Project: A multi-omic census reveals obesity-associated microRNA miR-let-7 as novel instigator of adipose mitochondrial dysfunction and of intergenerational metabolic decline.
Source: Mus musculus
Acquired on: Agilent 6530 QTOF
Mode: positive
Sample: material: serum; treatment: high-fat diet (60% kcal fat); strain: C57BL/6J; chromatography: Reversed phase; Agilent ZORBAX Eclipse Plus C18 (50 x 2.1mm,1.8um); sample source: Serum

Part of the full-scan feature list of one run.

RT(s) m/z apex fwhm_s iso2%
53 656.807 2.3e3 1 -
53 505.863 1.2e3 1 -
53 310.914 3.5e3 2 -
53 174.938 3.4e3 2 -
53 582.864 2.2e3 1 -
53 395.039 1.9e3 2 -
53 928.767 1.6e3 1 -
53 514.876 2.9e3 2 -
53 132.002 2.8e3 2 -
53 122.924 8.8e2 2 -
53 160.968 7.4e2 1 -
54 422.884 2.9e3 1 -
54 286.907 2.0e3 1 -
54 177.061 1.1e3 2 -
54 898.796 9.4e2 2 -
54 478.845 3.4e3 1 -
54 412.855 3.2e3 1 -
54 468.815 2.6e3 2 -
54 234.895 2.6e3 1 -
54 344.866 2.5e3 1 -
54 470.811 2.4e3 1 -
54 596.757 1.7e3 1 -
54 150.932 9.7e2 2 -
54 274.882 3.6e3 2 -
54 148.935 3.5e3 3 -
54 402.826 3.3e3 1 -
54 334.839 3.1e3 2 -
54 276.879 2.4e3 2 -
54 460.783 2.3e3 2 -
54 586.727 2.0e3 1 -
54 528.771 1.9e3 1 -
54 336.838 9.1e2 2 -
55 266.851 3.2e3 3 -
55 392.797 2.9e3 3 -
55 332.840 2.7e3 2 -
55 390.799 1.8e3 2 -
55 518.742 1.6e3 2 -
55 448.758 1.4e3 2 -
55 224.868 1.3e3 3 -
55 588.726 1.3e3 1 -
55 576.704 1.2e3 2 -
55 520.742 1.2e3 2 -
55 462.781 9.2e2 2 -
55 280.835 9.0e2 2 -
55 408.775 8.3e2 2 -
55 888.551 7.9e2 2 -
55 264.853 2.8e3 3 -
55 211.141 2.3e3 2 -
55 324.811 2.1e3 2 -
55 382.766 1.9e3 2 -
55 450.755 1.9e3 3 -
55 508.712 1.6e3 3 -
55 235.057 1.5e3 2 -
55 326.806 1.2e3 1 -
55 452.752 1.1e3 2 -
55 380.770 1.1e3 2 -
55 394.793 1.0e3 3 -
55 510.708 9.7e2 2 -
55 574.699 8.5e2 2 -
55 189.161 1.3e3 2 -
55 384.766 1.2e3 2 -
55 636.658 9.4e2 2 -
55 500.681 8.7e2 2 -
55 506.719 7.7e2 2 -
56 112.895 1.5e3 4 -
56 440.726 1.1e3 2 -
56 113.021 3.5e3 1 -
56 98.919 2.5e3 13 -
56 144.061 1.6e3 3 -
56 213.075 1.2e3 2 -
57 271.039 2.9e3 2 -
57 207.014 1.5e3 3 -
57 114.895 7.3e2 6 -
57 138.906 4.3e3 13 -
57 221.029 3.2e3 3 -
57 140.903 2.7e3 13 -
57 88.077 1.8e3 2 -
57 498.834 1.3e3 9 -
57 121.974 1.3e3 5 -
57 214.838 1.3e3 5 -
57 390.711 1.2e3 3 -
57 330.753 1.2e3 7 -
57 60.082 1.2e3 3 -
57 904.547 1.1e3 5 -
57 249.001 1.1e3 4 -
57 612.756 1.0e3 8 -
57 606.568 9.7e2 4 -
57 564.589 9.3e2 3 -
57 334.944 8.5e2 2 -
57 287.904 8.2e2 3 -
57 504.626 8.2e2 6 -
57 154.879 8.1e2 5 -
57 508.628 7.1e2 1 -
57 254.824 3.5e3 9 -
57 148.004 3.4e3 8 -
57 496.839 3.2e3 8 -
57 169.986 3.1e3 4 -
57 372.738 3.1e3 9 -
57 122.078 3.0e3 2 -
57 432.694 2.6e3 8 -
57 220.037 2.5e3 2 -
57 374.736 2.4e3 9 -
57 430.696 2.2e3 9 -
57 258.820 2.1e3 7 -
57 314.781 2.1e3 10 -
57 152.031 2.0e3 6 -
57 151.048 1.9e3 2 -
57 214.058 1.6e3 2 -
57 448.666 1.5e3 7 -
57 490.653 1.5e3 7 -
57 488.657 1.4e3 6 -
57 846.587 1.4e3 3 -
57 844.594 1.3e3 6 -
57 84.045 1.3e3 2 -
57 786.626 1.3e3 4 -
57 434.693 1.2e3 3 -
57 64.104 1.2e3 5 -
57 164.030 1.1e3 4 -
57 492.649 1.1e3 4 -
57 506.632 1.1e3 2 -
57 74.061 1.1e3 2 -
57 227.944 1.0e3 3 -
57 376.730 9.7e2 3 -
57 285.904 9.2e2 5 -
57 604.570 7.8e2 6 -
57 842.594 7.8e2 6 -
57 332.751 7.6e2 4 -
57 864.554 7.3e2 7 -
57 784.446 7.2e2 3 -
57 922.510 6.9e2 4 -
58 376.928 4.2e3 9 -
58 177.133 2.9e3 4 -
58 127.040 2.7e3 2 -
58 492.845 2.7e3 7 -
58 309.132 2.1e3 2 -
58 672.705 8.7e2 9 -
58 99.044 8.3e2 2 -
58 350.048 8.0e2 4 -
58 784.635 7.6e2 3 -
58 906.540 7.2e2 4 -
58 85.029 2.6e3 4 -
58 163.060 1.9e3 3 -
58 159.077 1.8e3 2 -
58 97.029 1.6e3 3 -
58 428.702 1.1e3 4 -
58 441.075 1.1e3 2 -
58 670.719 1.1e3 3 -
58 668.718 1.0e3 6 -
58 546.612 1.0e3 10 -
58 550.609 9.1e2 8 -
58 672.713 8.4e2 3 -
58 69.034 7.9e2 2 -
58 858.568 7.0e2 4 -
58 166.055 6.9e2 2 -
58 245.075 4.0e3 3 -
58 292.198 3.7e3 4 -
58 263.009 2.8e3 6 -
58 137.069 1.6e3 4 -
58 103.040 1.5e3 2 -
58 510.816 1.1e3 3 -
58 902.546 9.6e2 5 -
58 802.613 7.5e2 3 -
59 158.040 1.6e3 6 -
59 370.743 1.4e3 8 -
59 316.777 1.4e3 9 -
59 126.022 1.4e3 3 -
59 388.713 1.3e3 5 -
59 321.128 1.0e3 2 -
59 788.629 8.3e2 6 -
59 780.445 8.3e2 8 -
59 508.816 7.3e2 4 -
59 301.172 1.6e3 3 -
59 151.144 1.3e3 3 -
59 554.798 8.7e2 6 -
59 508.625 6.9e2 2 -
59 378.925 4.1e3 8 -
59 312.783 1.7e3 9 -
59 157.095 1.6e3 3 -
59 186.071 1.4e3 5 -
59 235.164 1.2e3 3 -
59 125.021 9.3e2 3 -
59 862.557 7.8e2 6 -
59 109.029 7.5e2 4 -
60 427.096 3.8e3 3 -
60 320.228 2.0e3 2 -
60 200.068 1.9e3 3 -
60 253.126 1.1e3 2 -
60 512.810 1.0e3 8 -
60 191.146 1.0e3 3 -
60 90.055 2.6e3 6 -
60 449.076 2.4e3 4 -
60 471.057 1.4e3 3 -
60 186.074 1.2e3 5 -
60 282.173 1.2e3 4 -
60 298.101 1.2e3 4 -
60 125.019 1.1e3 3 -
60 572.981 8.5e2 2 -
60 172.032 7.1e2 2 -
60 515.020 1.2e3 3 -
60 238.993 8.5e2 3 -
60 796.411 7.4e2 4 -
60 245.132 6.9e2 2 -
61 200.859 1.9e3 9 -
61 181.029 1.4e3 3 -
61 390.707 1.1e3 3 -
61 276.119 2.0e3 4 -
61 58.066 1.1e3 3 -
61 428.699 7.5e2 5 -
61 518.862 7.3e2 3 -
61 115.037 3.1e3 3 -
61 104.070 2.8e3 5 -
61 244.080 1.3e3 4 -
61 159.061 1.0e3 3 -
61 160.036 8.0e2 1 -
62 273.049 1.9e3 4 -
62 363.133 1.0e3 2 -
62 209.018 1.0e3 3 -
62 510.823 8.2e2 2 -
62 373.165 3.2e3 3 -
62 412.125 2.6e3 3 -
62 441.132 1.9e3 3 -
62 349.143 1.9e3 2 -
62 121.976 1.5e3 2 -
62 347.975 1.3e3 3 -
62 292.020 1.2e3 2 -
62 405.938 1.1e3 3 -
62 369.964 8.2e2 3 -
62 290.021 2.6e3 3 -
62 254.044 2.2e3 4 -
62 130.084 2.0e3 5 -
62 250.035 1.9e3 3 -
62 221.032 1.4e3 2 -
62 347.981 1.3e3 3 -
62 270.015 8.3e2 2 -
62 332.749 8.2e2 3 -
62 171.078 7.6e2 4 -
62 327.151 7.2e2 3 -
62 231.001 7.0e2 3 -
63 460.897 1.2e3 7 -
63 396.206 1.2e3 2 -
63 159.109 9.8e2 3 -
63 369.958 8.3e2 2 -
63 269.128 8.1e2 3 -
63 522.854 6.9e2 5 -
63 129.079 4.0e3 3 -
63 458.215 3.9e3 2 -
63 323.004 1.8e3 21 -
63 247.129 1.3e3 3 -
63 382.218 1.3e3 2 -
63 98.061 1.3e3 3 -
63 238.854 1.1e3 3 -
63 323.139 1.1e3 5 -
63 396.754 8.6e2 4 -
63 506.623 7.1e2 4 -
63 188.128 3.9e3 3 -
63 271.129 1.5e3 2 -
63 389.195 1.1e3 2 -
63 370.740 1.0e3 5 -
63 518.855 9.5e2 8 -
63 287.119 9.2e2 3 -
63 458.709 8.9e2 5 -
63 197.095 7.3e2 6 -
63 754.692 7.2e2 2 -
64 141.068 2.4e3 4 -
64 103.042 1.2e3 6 -
64 456.712 1.1e3 4 -
64 385.118 7.1e2 4 -
64 264.853 7.1e2 7 -
64 180.123 4.1e3 3 -
64 176.163 3.6e3 3 -
64 402.942 2.2e3 9 -
64 271.039 1.9e3 6 -
64 155.055 1.5e3 4 -
64 282.836 1.5e3 10 -
64 338.799 1.2e3 6 -
64 520.854 1.2e3 8 -
64 148.088 1.1e3 2 -
64 454.717 8.1e2 4 -
64 191.045 2.1e3 10 -
64 344.983 2.0e3 12 -
64 280.839 1.9e3 7 -
64 224.876 1.3e3 8 -
64 340.794 1.1e3 9 -
64 578.813 9.1e2 7 -
64 317.157 7.6e2 4 -
64 98.982 7.5e2 2 -
64 552.805 7.0e2 2 -
64 270.799 7.0e2 4 -
65 222.881 2.9e3 6 -
65 120.988 1.9e3 3 -
65 247.022 1.3e3 1 -
65 404.938 1.3e3 8 -
65 576.819 7.1e2 5 -
65 152.030 6.9e2 4 -
65 180.895 1.7e3 4 -
65 259.093 1.2e3 3 -
65 340.800 7.4e2 3 -
65 150.112 3.2e3 3 -
65 119.016 2.3e3 3 -
65 206.894 2.0e3 2 -
65 121.169 1.2e3 4 -
65 232.908 9.1e2 4 -
65 112.894 7.5e2 2 -
65 178.065 7.2e2 3 -
65 225.034 3.9e3 9 -
65 130.081 1.5e3 3 -
65 216.923 1.3e3 5 -
65 238.857 1.0e3 2 -
65 408.006 1.0e3 4 -
65 194.117 7.2e2 4 -
66 105.043 2.1e3 8 -
66 271.044 2.0e3 2 -
66 507.954 1.2e3 3 -
66 293.174 1.2e3 3 -
66 224.126 7.9e2 4 -
66 79.990 7.9e2 11 -
66 230.122 7.6e2 2 -
66 176.119 3.0e3 3 -
66 449.993 2.3e3 3 -
66 142.049 1.3e3 2 -
66 572.093 1.3e3 2 -
66 221.027 1.0e3 4 -
66 511.982 9.7e2 4 -
66 959.965 9.0e2 9 -
66 346.201 8.5e2 2 -
66 567.907 7.6e2 3 -
66 212.103 3.2e3 4 -
66 507.946 1.1e3 3 -
66 395.078 9.7e2 2 -
66 219.137 9.1e2 3 -
66 247.019 7.9e2 2 -
66 533.964 7.8e2 3 -
66 438.188 7.2e2 3 -
67 943.991 2.5e3 22 -
67 165.012 2.0e3 7 -
67 133.081 1.8e3 5 -
67 206.895 1.8e3 3 -
67 130.119 1.3e3 3 -
67 465.970 8.4e2 3 -
67 140.165 7.2e2 2 -
67 276.120 6.9e2 3 -
67 271.040 1.7e3 4 -
67 349.078 1.6e3 3 -
67 106.169 1.5e3 2 -
67 208.889 1.0e3 2 -
67 263.076 9.7e2 5 -
67 372.741 8.2e2 5 -
67 212.839 7.1e2 3 -
67 337.163 6.9e2 7 -
67 107.090 1.6e3 5 -
67 162.987 1.3e3 3 -
67 121.973 1.1e3 6 -
67 158.915 9.7e2 5 -
67 238.852 7.7e2 2 -
68 349.170 2.6e3 2 -
68 282.049 2.6e3 3 -
68 180.896 1.7e3 9 -
68 324.032 1.5e3 3 -
68 172.957 1.0e3 3 -
68 375.162 8.0e2 2 -
68 358.155 7.3e2 2 -
68 197.050 6.9e2 3 -
68 187.105 7.9e2 2 -
68 357.151 1.7e3 3 -
68 174.084 1.3e3 3 -
68 494.845 9.4e2 5 -
69 247.164 1.8e3 2 -
69 103.040 1.3e3 17 -
69 174.148 1.1e3 2 -
69 158.115 8.3e2 2 -
69 236.994 1.6e3 4 -
69 194.966 1.3e3 3 -
69 375.054 1.2e3 4 -
69 200.975 3.3e3 4 -
69 190.945 1.9e3 2 -
69 408.023 1.5e3 4 -
69 150.997 1.4e3 3 -
69 384.118 1.3e3 5 -
69 375.050 1.3e3 3 -
69 298.946 1.2e3 2 -
69 381.038 1.2e3 3 -
69 349.068 1.1e3 2 -
69 334.995 8.8e2 3 -
69 368.932 7.2e2 2 -
70 386.045 3.4e3 4 -
70 258.937 2.6e3 4 -
70 148.960 1.7e3 3 -
70 371.014 1.4e3 2 -
70 408.028 1.3e3 3 -
70 157.011 1.1e3 2 -
70 358.114 1.0e3 2 -
70 924.004 8.1e2 2 -
70 250.901 7.6e2 3 -
70 364.065 3.9e3 4 -
70 192.032 2.1e3 3 -
70 161.238 1.5e3 2 -
70 177.040 1.1e3 2 -
70 242.986 1.0e3 3 -
70 248.903 1.0e3 3 -
70 106.049 9.3e2 4 -
